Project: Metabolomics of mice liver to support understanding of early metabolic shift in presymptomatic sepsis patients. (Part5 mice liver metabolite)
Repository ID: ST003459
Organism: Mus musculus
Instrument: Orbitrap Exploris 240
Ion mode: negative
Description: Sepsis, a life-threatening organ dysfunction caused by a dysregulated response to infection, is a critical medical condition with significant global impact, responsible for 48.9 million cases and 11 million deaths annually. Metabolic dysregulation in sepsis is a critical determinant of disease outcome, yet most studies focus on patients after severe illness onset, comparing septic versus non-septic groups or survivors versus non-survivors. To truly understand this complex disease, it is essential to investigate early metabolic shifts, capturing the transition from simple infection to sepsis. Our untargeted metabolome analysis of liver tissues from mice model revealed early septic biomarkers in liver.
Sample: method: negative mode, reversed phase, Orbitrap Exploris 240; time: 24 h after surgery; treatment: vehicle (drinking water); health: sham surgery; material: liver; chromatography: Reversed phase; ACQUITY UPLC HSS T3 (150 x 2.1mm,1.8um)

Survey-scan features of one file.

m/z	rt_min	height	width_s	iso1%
234.924	8.57	4.6e5	60	-
238.875	8.58	3.3e5	58	-
149.887	8.62	2.3e5	56	-
206.973	8.63	9.9e5	63	-
313.239	8.68	2.5e5	3	-
215.869	8.69	1.3e6	61	-
227.894	8.69	6.7e5	63	-
207.837	8.69	2.9e5	58	-
548.195	8.78	2.7e5	6	43
556.228	8.79	2.0e6	5	57
546.199	8.79	8.8e5	6	-
615.268	8.79	2.3e5	5	38
411.305	8.80	2.6e7	3	26
457.311	8.80	2.2e7	3	29
112.986	8.80	5.4e6	9	3
823.618	8.80	3.5e6	3	56
525.299	8.80	2.7e6	3	32
479.293	8.80	2.2e6	5	28
474.301	8.80	1.6e6	3	27
447.282	8.80	1.5e6	3	25
845.600	8.80	1.1e6	3	58
511.230	8.80	1.0e6	4	31
202.079	8.80	1.0e6	4	12
723.482	8.80	7.8e5	3	48
876.530	8.80	6.4e5	3	63
625.224	8.80	5.7e5	5	28
470.288	8.80	5.1e5	3	37
536.171	8.80	4.5e5	5	53
657.162	8.80	4.5e5	5	34
552.234	8.80	4.1e5	3	42
132.868	8.80	3.9e5	80	-
912.507	8.80	3.8e5	3	85
579.218	8.80	3.2e5	5	32
923.544	8.80	2.9e5	3	64
421.226	8.80	2.7e5	4	23
541.264	8.80	2.4e5	5	20
68.996	8.81	2.5e6	9	2
547.281	8.81	7.4e5	5	29
540.234	8.81	4.3e5	3	39
312.172	8.81	3.2e5	5	-
559.237	8.81	3.1e5	5	23
693.211	8.81	3.0e5	5	35
547.204	8.83	3.2e5	5	-
721.487	8.83	2.4e5	3	-
309.174	8.85	4.0e6	4	14
100.934	8.86	1.9e6	16	-
532.020	8.94	1.0e6	4	36
521.991	8.94	4.3e5	4	44
311.169	8.96	4.1e6	7	19
379.156	8.96	2.8e5	7	23
125.873	8.97	1.4e6	14	-
353.200	9.06	2.1e6	4	17
408.101	9.06	2.5e5	3	-
436.132	9.08	8.0e5	4	23
446.161	9.08	7.0e5	4	25
472.109	9.08	4.6e5	4	22
393.250	9.08	4.2e5	5	23
495.115	9.08	2.3e5	4	29
100.934	9.10	1.6e6	8	-
421.227	9.16	3.9e6	4	23
125.873	9.18	1.3e6	17	-
397.227	9.19	1.0e6	4	19
441.253	9.26	8.0e5	3	24
408.101	9.26	3.5e5	4	19
100.934	9.27	2.2e6	9	-
398.072	9.27	6.7e5	4	14
485.279	9.34	4.8e5	4	26
293.179	9.41	1.8e6	3	13
529.306	9.42	3.6e5	4	28
325.184	9.43	4.3e6	7	22
393.172	9.43	2.6e5	8	22
145.931	9.44	2.9e6	68	-
135.902	9.44	2.5e6	39	-
100.934	9.60	2.1e6	37	-
125.873	9.60	1.5e6	20	-
127.870	9.60	9.5e5	80	3
125.873	9.78	1.4e6	30	-
337.206	9.93	5.5e5	4	18
606.039	9.98	3.4e5	4	47
339.200	10.02	1.8e6	6	21
564.331	10.02	3.3e5	4	29
328.098	10.04	2.6e5	5	20
112.986	10.05	3.0e6	107	-
68.996	10.05	1.4e6	65	-
100.934	10.11	1.9e6	18	-
145.931	10.22	3.9e6	17	-
125.873	10.22	1.5e6	3	-
352.853	10.22	5.7e5	3	-
529.803	10.22	5.5e5	3	-
381.232	10.24	4.1e5	4	20
529.803	10.29	3.8e5	3	-
100.934	10.44	2.1e6	13	-
425.258	10.45	2.3e5	5	26
100.934	10.82	6.5e6	3	-
145.931	10.82	5.0e6	103	-
135.902	10.82	3.2e6	107	-
129.936	10.82	1.9e6	3	2
144.923	10.82	1.6e6	3	-
173.926	10.82	8.7e5	3	-
101.934	10.82	6.8e5	3	-
